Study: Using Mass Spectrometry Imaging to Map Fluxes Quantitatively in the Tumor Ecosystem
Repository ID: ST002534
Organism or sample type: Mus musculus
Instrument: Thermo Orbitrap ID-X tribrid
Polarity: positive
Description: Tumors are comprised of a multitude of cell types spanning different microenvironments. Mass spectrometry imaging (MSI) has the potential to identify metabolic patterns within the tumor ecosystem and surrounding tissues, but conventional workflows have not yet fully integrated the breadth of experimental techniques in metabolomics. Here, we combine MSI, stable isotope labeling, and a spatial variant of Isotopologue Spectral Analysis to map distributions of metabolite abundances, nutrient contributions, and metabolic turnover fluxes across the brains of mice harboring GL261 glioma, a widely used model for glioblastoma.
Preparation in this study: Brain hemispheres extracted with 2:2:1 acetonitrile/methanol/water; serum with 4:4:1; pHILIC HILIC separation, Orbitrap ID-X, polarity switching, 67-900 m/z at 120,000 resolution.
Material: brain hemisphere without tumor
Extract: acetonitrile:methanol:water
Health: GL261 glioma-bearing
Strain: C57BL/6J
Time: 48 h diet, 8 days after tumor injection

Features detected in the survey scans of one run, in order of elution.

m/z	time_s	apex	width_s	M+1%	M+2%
93.045	521	7.6e3	20	-	-
86.060	521	7.5e3	62	-	-
89.115	521	6.3e3	17	-	-
100.112	521	6.0e3	21	-	-
157.029	521	5.3e3	14	-	-
553.846	521	4.7e3	16	-	-
217.998	521	3.8e3	31	-	-
129.066	521	3.5e3	27	-	-
471.885	521	3.5e3	14	-	-
100.024	521	2.6e3	20	-	-
427.378	521	2.3e3	21	-	-
198.149	521	2.2e3	31	-	-
131.118	523	8.8e3	27	-	-
406.146	523	7.2e3	8	-	-
113.107	523	6.4e3	19	-	-
306.075	523	5.9e3	14	-	-
129.102	523	3.2e3	48	-	-
203.183	523	3.0e3	23	-	-
111.092	525	4.0e3	23	-	-
124.039	525	3.4e3	43	-	-
374.910	525	3.3e3	10	-	-
434.850	525	3.0e3	16	-	-
464.884	525	2.6e3	12	-	-
108.081	525	2.3e3	29	-	-
138.091	527	2.0e4	41	-	-
139.123	527	6.7e3	45	-	-
270.148	527	5.2e3	48	-	-
528.887	527	4.6e3	12	-	-
86.096	527	3.5e3	12	-	-
237.937	527	3.2e3	45	-	-
204.089	527	3.2e3	15	-	-
742.814	527	3.0e3	39	-	-
516.967	529	1.1e4	12	-	-
527.034	529	9.7e3	8	-	-
116.071	529	7.1e3	29	-	-
692.932	529	5.7e3	8	-	-
132.102	529	4.9e3	21	-	-
167.154	529	3.2e3	33	-	-
130.159	530	1.5e4	18	-	-
114.091	530	8.6e3	18	-	-
89.115	530	4.6e3	12	-	-
103.131	530	3.9e3	8	-	-
412.873	532	2.7e3	20	-	-
74.096	534	5.5e4	16	-	-
145.134	534	1.1e4	21	-	-
84.081	534	2.8e3	21	-	-
236.950	534	2.8e3	10	-	-
98.060	534	2.1e3	12	-	-
260.197	536	2.2e4	12	18	-
112.050	536	9.9e3	21	-	-
353.003	536	7.5e3	12	-	-
424.102	536	4.9e3	10	-	-
662.028	536	4.1e3	8	-	-
125.107	536	3.9e3	43	-	-
258.110	536	2.2e3	18	-	-
640.046	538	2.9e4	12	15	-
177.975	538	1.3e4	11	-	-
90.091	538	1.2e4	11	-	-
105.103	538	1.2e4	17	-	-
87.044	538	1.1e4	21	-	-
816.009	538	6.7e3	10	-	-
188.070	538	6.4e3	19	-	-
205.155	538	4.6e3	12	-	-
252.072	538	4.0e3	8	-	-
120.065	538	2.2e3	29	-	-
212.091	540	3.4e4	10	-	-
115.087	540	9.8e3	60	-	-
486.064	540	7.9e3	8	-	-
266.966	540	5.5e3	8	-	-
113.107	540	5.2e3	12	-	-
147.113	540	3.5e3	16	-	-
102.055	540	3.3e3	35	-	-
121.966	542	1.8e4	15	-	-
322.993	542	1.2e4	11	-	-
340.020	542	1.0e4	10	-	-
123.080	542	6.1e3	41	-	-
498.957	542	5.4e3	8	-	-
106.052	542	4.6e3	43	-	-
88.076	544	1.5e4	8	-	-
190.107	544	9.9e3	39	-	-
770.765	544	7.6e3	73	-	-
139.018	544	6.3e3	40	-	-
97.991	544	6.1e3	29	-	-
111.092	544	5.0e3	29	-	-
112.076	544	4.3e3	27	-	-
190.067	544	2.4e3	11	-	-
105.104	546	3.6e4	13	-	-
104.114	546	8.8e3	15	-	-
406.146	546	6.7e3	10	-	-
72.081	546	6.0e3	35	-	-
104.139	546	4.5e3	11	-	-
126.066	546	3.7e3	93	-	-
104.125	546	3.6e3	13	-	-
104.425	546	2.8e3	11	-	-
173.478	548	2.9e4	10	-	-
112.051	548	1.2e4	40	-	-
104.115	548	1.1e4	11	-	-
104.099	548	1.0e4	13	-	-
104.112	548	9.5e3	11	-	-
612.812	548	9.4e3	58	-	-
